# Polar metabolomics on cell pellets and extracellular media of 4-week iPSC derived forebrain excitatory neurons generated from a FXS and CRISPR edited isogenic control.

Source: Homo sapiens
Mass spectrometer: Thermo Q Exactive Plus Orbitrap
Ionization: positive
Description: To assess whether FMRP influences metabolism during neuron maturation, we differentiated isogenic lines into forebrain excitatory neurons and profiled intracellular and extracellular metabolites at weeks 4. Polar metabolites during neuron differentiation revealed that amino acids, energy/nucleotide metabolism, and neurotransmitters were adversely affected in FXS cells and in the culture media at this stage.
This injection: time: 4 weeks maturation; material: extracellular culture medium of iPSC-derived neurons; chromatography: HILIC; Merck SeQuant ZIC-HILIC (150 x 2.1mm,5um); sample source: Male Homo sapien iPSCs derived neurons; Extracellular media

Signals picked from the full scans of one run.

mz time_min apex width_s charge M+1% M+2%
113.108 12.94 5.1e6 299 - - -
87.092 12.94 1.4e6 32 - - -
171.149 12.99 3.9e6 43 - - -
100.113 12.99 1.1e6 7 - - -
111.092 13.02 2.6e6 9 - - -
175.119 13.04 7.9e7 25 1 7 -
74.097 13.04 1.2e7 17 - - -
88.076 13.04 6.6e6 20 - - -
181.139 13.04 2.4e6 13 - - -
197.101 13.04 1.6e6 25 1 7 -
146.165 13.04 1.5e6 46 - - -
116.071 13.07 3.7e6 10 - - -
386.207 13.07 1.4e6 20 1 15 5
176.116 13.07 1.2e6 26 - - -
219.083 13.07 8.3e5 23 1 7 -
111.092 13.14 2.5e6 38 - - -
100.113 13.14 1.2e6 13 - - -
116.071 13.19 3.9e6 17 - - -
131.118 13.21 1.3e6 20 - - -
139.123 13.21 9.2e5 179 - - -
88.076 13.26 6.7e6 16 - - -
74.097 13.33 1.2e7 15 - - -
87.092 13.33 1.3e6 49 - - -
123.056 13.43 2.2e6 94 - - -
88.076 13.52 5.8e6 9 - - -
130.159 13.62 1.7e6 23 - - -
74.097 13.67 1.0e7 20 - - -
100.113 13.72 1.2e6 26 - - -
74.097 13.77 1.1e7 13 - - -
88.076 13.79 6.4e6 17 - - -
116.071 13.79 3.4e6 35 - - -
88.076 13.91 6.7e6 16 - - -
171.149 13.94 4.1e6 38 - - -
111.092 13.94 2.2e6 23 - - -
130.159 13.94 1.7e6 31 - - -
74.097 13.99 1.1e7 16 - - -
116.071 14.01 3.2e6 9 - - -
100.113 14.03 1.3e6 17 - - -
171.149 14.15 4.0e6 10 - - -
116.071 14.15 3.1e6 10 - - -
72.081 14.18 3.8e6 68 - - -
74.097 14.30 1.1e7 32 - - -
171.149 14.32 4.2e6 28 - - -
130.159 14.32 1.6e6 7 - - -
114.092 14.32 1.4e6 106 - - -
74.097 14.54 1.0e7 6 - - -
72.081 14.66 4.0e6 22 - - -
132.102 14.69 1.8e6 29 - - -
88.076 14.71 6.1e6 9 - - -
74.097 14.76 1.0e7 10 - - -
74.097 14.81 9.9e6 7 - - -
123.056 14.91 2.8e6 92 - - -
114.092 14.91 1.4e6 13 - - -
123.056 15.03 2.9e6 9 - - -
72.081 15.08 4.2e6 6 - - -
130.159 15.10 1.6e6 32 - - -
74.097 15.15 1.1e7 20 - - -
114.092 15.17 1.3e6 10 - - -
132.102 15.29 1.7e6 12 - - -
123.041 15.29 1.4e6 203 - - -
114.092 15.34 1.4e6 10 - - -
74.097 15.37 1.0e7 9 - - -
74.097 15.44 1.1e7 7 - - -
74.097 15.54 1.2e7 20 - - -
171.149 15.54 4.2e6 76 - - -
130.159 15.54 1.7e6 26 - - -
88.076 15.61 6.3e6 7 - - -
130.159 15.66 1.6e6 7 - - -
114.092 15.68 1.5e6 32 - - -
116.071 15.78 3.4e6 98 - - -
130.159 15.80 1.6e6 7 - - -
116.071 16.00 3.4e6 17 - - -
171.149 16.02 4.2e6 20 - - -
130.159 16.02 1.7e6 19 - - -
74.097 16.10 1.2e7 10 - - -
139.123 16.24 8.5e5 61 - - -
74.097 16.36 1.3e7 15 - - -
88.076 16.36 6.8e6 9 - - -
